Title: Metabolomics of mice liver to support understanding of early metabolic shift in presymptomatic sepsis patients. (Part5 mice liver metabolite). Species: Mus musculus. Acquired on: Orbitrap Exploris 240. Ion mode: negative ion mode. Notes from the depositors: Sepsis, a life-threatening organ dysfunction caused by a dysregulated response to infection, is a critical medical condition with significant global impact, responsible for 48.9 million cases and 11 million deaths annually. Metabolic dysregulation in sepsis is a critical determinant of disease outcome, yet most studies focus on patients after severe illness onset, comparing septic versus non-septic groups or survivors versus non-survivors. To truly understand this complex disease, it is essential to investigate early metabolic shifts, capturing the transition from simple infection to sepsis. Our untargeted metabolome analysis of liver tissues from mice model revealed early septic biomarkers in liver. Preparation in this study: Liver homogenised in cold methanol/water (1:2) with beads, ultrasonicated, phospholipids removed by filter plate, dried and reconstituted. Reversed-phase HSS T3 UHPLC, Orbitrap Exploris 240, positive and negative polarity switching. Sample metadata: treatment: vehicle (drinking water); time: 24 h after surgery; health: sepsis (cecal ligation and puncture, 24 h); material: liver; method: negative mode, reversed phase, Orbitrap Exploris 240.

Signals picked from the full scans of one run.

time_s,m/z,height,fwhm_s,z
242,274.038,3.5e4,4,-
242,320.864,3.4e4,9,-
243,136.863,1.1e5,9,-
243,128.878,7.3e4,7,-
243,164.836,5.7e4,7,-
243,187.861,5.2e4,9,-
243,138.907,4.8e4,9,-
243,183.848,4.4e4,8,-
243,153.900,3.5e4,10,-
243,210.885,3.4e4,13,-
243,185.947,3.4e4,8,-
243,172.830,3.2e4,10,-
243,170.833,4.8e4,20,-
243,248.887,3.2e4,9,-
245,308.864,3.4e4,48,-
246,169.907,7.6e4,128,-
246,455.758,3.9e4,14,-
247,226.900,8.0e4,141,-
247,242.887,7.8e4,13,-
247,220.909,7.6e4,131,-
247,141.912,6.9e4,143,-
248,223.902,1.6e5,22,-
248,173.926,1.1e5,7,-
248,252.916,1.1e5,14,-
248,210.879,6.4e4,21,-
248,119.907,5.8e4,4,-
248,101.934,3.3e4,4,-
248,91.912,1.0e5,141,-
249,236.930,1.4e5,27,-
249,133.907,1.4e5,130,-
249,248.904,1.4e5,111,-
249,303.913,1.3e5,27,-
249,205.936,5.9e4,86,-
249,159.894,4.9e4,26,-
249,117.936,4.6e4,107,-
249,161.926,3.9e4,82,-
251,158.908,1.0e5,9,-
251,292.000,5.3e4,4,-
251,421.948,4.3e4,5,-
251,538.876,4.2e4,5,-
251,346.865,3.6e4,17,-
251,681.970,3.3e4,4,-
251,123.902,2.2e5,10,-
251,264.981,2.1e5,4,-
251,233.931,2.0e5,141,1
251,101.941,1.9e5,121,-
251,143.935,1.9e5,42,-
251,276.018,1.8e5,5,-
251,231.020,1.5e5,4,-
251,321.015,1.2e5,4,-
251,389.003,1.2e5,4,-
251,433.948,1.2e5,4,1
251,596.882,1.1e5,4,1
251,406.105,1.1e5,4,-
251,474.092,1.1e5,3,-
251,332.969,9.2e4,4,-
251,213.918,8.8e4,5,-
251,254.952,8.7e4,5,-
251,122.894,7.3e4,54,-
251,273.014,6.9e4,4,-
251,162.893,6.7e4,33,-
251,428.087,6.3e4,3,-
251,287.987,6.3e4,4,-
251,203.889,6.3e4,8,-
251,266.978,6.0e4,4,-
251,220.991,5.9e4,4,-
251,392.945,5.5e4,5,-
251,106.944,5.1e4,15,-
251,284.025,5.0e4,4,-
251,160.893,4.6e4,28,-
251,265.989,4.4e4,5,-
251,299.007,4.0e4,4,-
251,256.948,3.6e4,4,-
251,292.926,3.4e4,4,-
251,191.936,3.4e4,9,-
251,523.032,3.4e4,3,-
252,146.931,4.9e4,8,-
252,212.882,3.5e4,6,-
252,168.836,3.5e4,18,-
253,293.885,1.3e5,27,-
253,156.895,3.6e4,26,-
253,159.869,3.5e4,7,-
254,116.928,1.8e5,16,-
255,217.119,7.6e4,4,-
256,255.936,3.2e4,6,-
256,257.914,9.0e4,19,-
256,279.954,7.7e4,4,-
256,274.973,7.5e4,4,-
256,234.956,7.3e4,4,-
256,130.051,6.7e4,4,-
256,380.886,6.4e4,4,-
256,264.945,5.5e4,4,-
256,285.909,4.2e4,28,-
256,397.889,3.9e4,3,-
256,325.959,3.8e4,3,-
256,302.943,3.5e4,4,-
256,426.892,3.2e4,4,-
257,221.843,1.3e5,18,-
257,231.871,9.2e4,29,-
258,234.928,5.5e4,6,-
258,378.098,5.1e4,4,-
260,128.878,8.9e4,12,-
260,275.880,5.1e4,21,-
260,157.872,1.5e5,12,-
260,136.863,1.0e5,14,-
260,326.830,9.6e4,12,-
260,197.890,5.5e4,13,-
260,328.828,3.9e4,12,-
261,123.902,1.6e5,14,-
261,253.965,4.6e4,14,-
261,263.866,3.8e4,136,-
262,133.907,9.4e4,12,-
262,656.715,8.9e4,7,-
262,453.786,6.8e4,13,-
262,159.869,3.5e4,12,-
263,218.067,1.1e5,3,-
264,217.119,1.8e5,4,-
264,324.989,1.2e5,3,-
264,180.067,9.5e4,4,-
264,325.997,8.2e4,3,-
264,350.937,7.4e4,4,-
264,360.965,6.4e4,3,-
265,496.790,4.5e4,13,1
265,352.934,4.5e4,4,-
266,286.189,7.5e4,3,-
267,197.808,9.1e4,13,-
267,199.805,3.9e4,13,-
268,211.918,9.9e4,12,-
268,219.081,8.6e4,3,-
268,195.811,7.8e4,12,-
268,170.833,5.8e4,12,-
268,167.928,5.7e4,6,-
268,230.843,4.8e4,14,-
268,255.822,6.9e4,17,-
268,168.836,3.9e4,12,-
268,201.889,3.9e4,5,-
268,172.830,3.7e4,12,-
268,213.915,3.3e4,5,-
270,116.928,1.9e5,32,-
270,185.963,1.1e5,5,-
270,157.931,4.5e4,9,-
271,664.057,1.6e5,3,-
271,191.020,1.4e5,3,-
271,259.999,1.3e5,2,-
271,232.931,1.2e5,6,-
271,633.127,1.1e5,3,1
271,343.995,1.0e5,4,-
271,188.941,8.7e4,3,-
271,764.990,8.3e4,3,-
271,229.937,5.9e4,3,-
271,202.965,5.4e4,3,-
271,315.950,5.1e4,4,-
271,649.093,4.8e4,3,-
271,687.046,4.8e4,3,-
271,185.947,4.7e4,3,-
271,175.942,4.3e4,4,-
271,766.990,4.1e4,3,-
271,143.952,4.0e4,4,-
271,245.967,3.9e4,3,-
271,360.895,3.8e4,3,-
271,195.941,3.3e4,4,-
271,203.973,1.4e5,3,-
271,219.009,1.3e5,3,-
271,193.944,1.1e5,4,-
271,192.936,9.0e4,3,-
271,339.838,8.0e4,5,-
271,250.911,6.0e4,5,-
271,260.940,5.6e4,4,-
271,348.895,5.3e4,3,-
271,210.885,4.2e4,12,-
271,305.921,4.2e4,3,-
271,393.893,4.1e4,3,-
271,191.014,3.9e4,3,-
271,235.938,3.7e4,3,-
271,287.916,3.5e4,4,-
271,264.953,3.4e4,3,-
271,297.945,3.4e4,3,-
272,369.099,1.0e5,3,-
273,245.114,1.6e5,3,1
273,521.285,4.2e4,3,-
273,108.020,1.4e5,3,-
273,303.930,1.2e5,3,-
273,303.913,9.6e4,3,-
273,248.904,9.3e4,3,-
273,341.954,8.9e4,3,-
273,276.899,8.9e4,3,-
273,250.951,8.7e4,3,-
273,133.907,7.8e4,4,-
273,152.023,6.6e4,3,-
273,279.954,6.4e4,3,-
273,337.960,6.1e4,3,-
273,275.919,5.7e4,3,-
273,278.896,5.4e4,3,-
273,213.873,5.2e4,5,-
273,318.938,4.6e4,3,-
273,396.881,4.2e4,3,-
273,298.956,4.1e4,3,-
273,265.890,4.0e4,4,-
273,288.925,4.0e4,3,-
273,442.887,3.6e4,5,-
